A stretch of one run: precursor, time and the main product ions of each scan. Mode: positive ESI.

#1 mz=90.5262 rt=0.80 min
m/z       相対強度
-------------------
79.0169   100.0
79.6735   14.0
88.0214   50.6

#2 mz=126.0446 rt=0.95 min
m/z       相対強度
-------------------
89.9647   20.5
90.9489   20.5
95.0275   33.8
97.0015   29.9
105.0414  24.4
106.9929  20.5
113.0341  29.1
117.0412  59.8
120.9859  28.0
126.0464  100.0

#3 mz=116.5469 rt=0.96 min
m/z       相対強度
-------------------
87.0287   24.1
96.9973   28.1
97.9903   32.2
105.0357  28.7
110.9742  24.4
111.0272  28.1
114.0429  100.0

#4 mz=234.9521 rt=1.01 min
m/z       相対強度
-------------------
157.9217  13.9
191.0659  6.1
198.9281  6.6
202.9733  6.2
207.0289  6.0
209.0751  9.5
216.9414  33.4
219.0544  43.3
227.0793  5.9
234.9520  100.0

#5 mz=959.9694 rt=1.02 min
m/z       相対強度
-------------------
486.1014  23.4
564.8250  15.6
704.5546  8.1
723.0500  20.4
739.7435  27.0
785.7756  4.8
818.1068  19.5
949.9596  21.0
957.9816  21.0
959.9665  100.0

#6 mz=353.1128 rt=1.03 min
m/z       相対強度
-------------------
217.0367  8.4
237.0652  20.9
263.0777  28.4
273.0605  9.5
288.9224  11.5
290.8992  11.7
307.1074  100.0
308.1222  9.8
333.0315  10.6
353.1163  9.0

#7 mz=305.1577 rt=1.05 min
m/z       相対強度
-------------------
159.0935  20.9
168.9588  31.4
215.1547  23.6
221.0551  21.7
250.9066  20.9
263.9056  22.5
272.9085  25.5
288.9330  47.4
303.1928  33.6
305.1619  100.0

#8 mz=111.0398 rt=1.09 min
m/z       相対強度
-------------------
77.9981   49.8
79.0167   38.7
82.0227   53.6
88.0236   100.0
88.0777   18.3
92.9411   43.0
97.0324   55.8
105.0115  45.5
106.0301  43.8

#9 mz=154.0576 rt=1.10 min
m/z       相対強度
-------------------
97.0073   8.7
97.9557   10.8
112.0076  9.5
115.9701  10.4
124.9724  21.6
125.0016  22.5
131.9765  11.9
135.9447  10.2
142.9877  8.6
154.0557  100.0

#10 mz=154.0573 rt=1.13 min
m/z       相対強度
-------------------
97.0097   8.9
116.9856  9.8
124.9749  17.4
125.0017  19.2
130.0502  12.4
132.0466  18.8
133.9840  14.6
145.0112  10.3
154.0581  100.0

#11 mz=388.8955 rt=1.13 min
m/z       相対強度
-------------------
233.9371  42.2
293.1125  61.6
314.8576  53.8
316.8542  56.8
334.8568  50.3
350.8783  54.8
352.8778  47.3
368.8847  46.3
370.8824  60.9
388.8909  100.0

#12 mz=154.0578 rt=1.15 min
m/z       相対強度
-------------------
97.0075   11.6
106.9629  9.5
119.0165  12.7
119.0332  10.1
125.0049  9.0
128.9391  4.5
133.9750  13.1
134.9891  11.8
143.0194  10.5
154.0550  100.0

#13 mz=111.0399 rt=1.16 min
m/z       相対強度
-------------------
88.0184   50.0
91.0256   100.0
97.0282   58.2

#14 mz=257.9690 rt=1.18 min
m/z       相対強度
-------------------
133.0206  67.2
211.0360  85.1
213.9147  61.2
214.9196  70.2
216.9174  56.7
238.9393  55.2
239.1488  100.0
242.0021  55.2
248.9195  64.9
257.9722  79.8

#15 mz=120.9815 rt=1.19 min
m/z       相対強度
-------------------
79.0160   7.1
84.9602   100.0
85.9847   3.0
102.9707  48.4
120.9794  28.5

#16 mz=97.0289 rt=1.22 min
m/z       相対強度
-------------------
78.9967   100.0
95.0316   90.3

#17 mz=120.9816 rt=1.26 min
m/z       相対強度
-------------------
84.9590   100.0
84.9888   2.9
85.0627   2.8
88.0240   4.8
102.9703  50.7
103.0059  1.0
120.9813  63.0

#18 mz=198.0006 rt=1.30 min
m/z       相対強度
-------------------
94.0747   56.2
125.0945  33.5
134.0777  33.9
174.9741  65.6
178.9836  39.3
183.1177  36.6
188.9810  33.9
193.9618  21.4
194.9911  32.2
198.0023  100.0

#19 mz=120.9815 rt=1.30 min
m/z       相対強度
-------------------
84.9604   100.0
85.0140   2.5
85.0340   1.1
102.9701  39.9
120.9806  24.9

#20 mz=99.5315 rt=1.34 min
m/z       相対強度
-------------------
79.0187   46.6
80.9947   9.9
88.0231   100.0
96.0124   3.5

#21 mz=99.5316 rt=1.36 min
m/z       相対強度
-------------------
90.5259   100.0
91.0254   58.2
99.5330   46.7

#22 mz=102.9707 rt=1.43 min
m/z       相対強度
-------------------
84.9600   100.0
85.9666   16.2
88.0254   30.2
97.0299   18.5
102.9689  19.4

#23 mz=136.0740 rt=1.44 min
m/z       相対強度
-------------------
133.9848  12.5
136.0742  100.0

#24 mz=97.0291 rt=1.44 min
m/z       相対強度
-------------------
78.9957   76.9
88.0259   100.0

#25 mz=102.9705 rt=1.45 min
m/z       相対強度
-------------------
84.9597   100.0
88.0253   65.4
102.9697  17.6

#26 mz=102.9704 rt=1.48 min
m/z       相対強度
-------------------
79.0169   8.2
84.9602   100.0
88.0220   28.9
91.0195   2.7
97.0289   15.3
102.9708  37.5

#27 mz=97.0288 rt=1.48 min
m/z       相対強度
-------------------
78.9974   100.0

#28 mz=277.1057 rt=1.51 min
m/z       相対強度
-------------------
216.9345  22.8
221.9281  12.7
234.9544  28.4
248.9424  31.6
251.9059  13.2
252.9536  13.3
257.9671  13.5
266.9447  30.8
268.8989  14.1
277.1065  100.0

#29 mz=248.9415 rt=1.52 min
m/z       相対強度
-------------------
139.0564  57.5
209.9427  68.0
212.9234  90.9
214.9431  65.4
222.1610  57.5
226.9641  79.1
230.9275  81.7
232.9326  100.0
233.1233  61.4
248.9415  90.9

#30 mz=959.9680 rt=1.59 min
m/z       相対強度
-------------------
392.8875  2.2
496.7551  2.6
583.8525  2.9
602.1624  3.0
656.6066  4.6
677.9857  2.4
686.6520  3.1
842.5826  3.6
922.6209  2.3
959.9605  100.0

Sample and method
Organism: Homo sapiens
Acquired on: maXis
Preparation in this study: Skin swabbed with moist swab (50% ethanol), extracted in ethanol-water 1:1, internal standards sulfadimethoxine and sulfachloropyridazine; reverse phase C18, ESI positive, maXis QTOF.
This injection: clinical group: healthy; material: facial skin swab; method: C18 reverse phase, ESI positive, maXis; extract: ethanol-water 1:1
Project: Shiseido skin samples
Tags: skin, beauty products
MassIVE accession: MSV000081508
